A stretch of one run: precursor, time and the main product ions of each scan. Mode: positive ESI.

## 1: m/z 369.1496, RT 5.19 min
(284.1336,89), (268.1604,58), (250.1504,222), (214.0656,53), (213.0615,365), (187.0829,195), (157.0446,86), (156.0416,1000), (126.0317,62), (98.0012,486)

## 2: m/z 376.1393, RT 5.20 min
(250.1503,271), (227.0401,205), (201.0629,192), (183.0515,267), (171.0251,101), (170.0204,1000), (157.0727,77), (126.0319,580), (117.0649,82), (98.0012,680)

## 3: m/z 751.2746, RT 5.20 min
(426.1711,236), (326.1068,356), (299.1149,172), (298.1126,1000), (254.1240,173), (227.0406,644), (201.0620,715), (183.0521,116), (170.0204,251), (157.0732,105)

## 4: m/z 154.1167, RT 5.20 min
(154.1163,1000), (109.0963,25), (95.0810,351), (93.0646,33), (67.0513,42)

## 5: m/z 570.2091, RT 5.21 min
(570.2084,1000), (468.2332,13), (441.1520,11), (440.1487,45), (415.1735,18), (414.1716,78), (411.1836,13), (328.1046,12), (184.1278,26), (133.0800,13)

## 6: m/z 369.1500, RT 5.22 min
(284.1327,72), (268.1606,51), (250.1505,191), (213.0617,287), (187.0835,149), (157.0451,92), (156.0416,1000), (126.0315,68), (117.0644,58), (98.0013,545)

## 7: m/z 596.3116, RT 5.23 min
(468.2363,75), (344.1608,93), (343.1536,100), (304.1624,115), (303.1605,514), (181.0997,131), (180.0953,1000), (133.0786,99), (124.0725,99), (89.0555,98)

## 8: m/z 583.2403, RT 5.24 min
(583.2386,794), (299.1258,273), (298.1177,242), (297.1142,1000), (253.1273,85), (197.0655,123), (146.0875,89), (133.0807,133), (102.0623,99), (89.0554,151)

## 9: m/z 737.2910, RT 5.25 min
(426.1698,301), (312.1255,498), (294.1150,101), (285.1346,164), (284.1317,1000), (266.1214,125), (213.0600,360), (187.0820,393), (169.0717,105), (155.0201,280)

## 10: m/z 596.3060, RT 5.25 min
(470.2496,69), (343.1533,70), (304.1612,92), (303.1590,417), (284.1303,101), (250.1480,101), (181.0975,126), (180.0937,1000), (155.0199,65), (124.0712,61)

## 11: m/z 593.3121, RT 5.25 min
(410.2271,75), (304.1624,65), (303.1585,368), (285.1843,110), (284.1313,135), (250.1490,106), (213.0614,86), (187.0814,82), (181.0982,119), (180.0940,1000)

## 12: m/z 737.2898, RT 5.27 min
(426.1684,245), (313.1278,75), (312.1250,415), (285.1342,167), (284.1312,1000), (266.1212,152), (213.0599,364), (187.0814,384), (169.0714,106), (155.0198,306)

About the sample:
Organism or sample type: Homo sapiens
Instrument: maXis
Preparation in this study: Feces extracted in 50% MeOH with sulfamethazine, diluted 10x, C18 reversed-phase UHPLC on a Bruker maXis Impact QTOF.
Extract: 50% methanol
Method: C18 RP-UHPLC, Bruker maXis Impact
Material: feces
Clinical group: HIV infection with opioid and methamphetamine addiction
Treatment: no buffer
Data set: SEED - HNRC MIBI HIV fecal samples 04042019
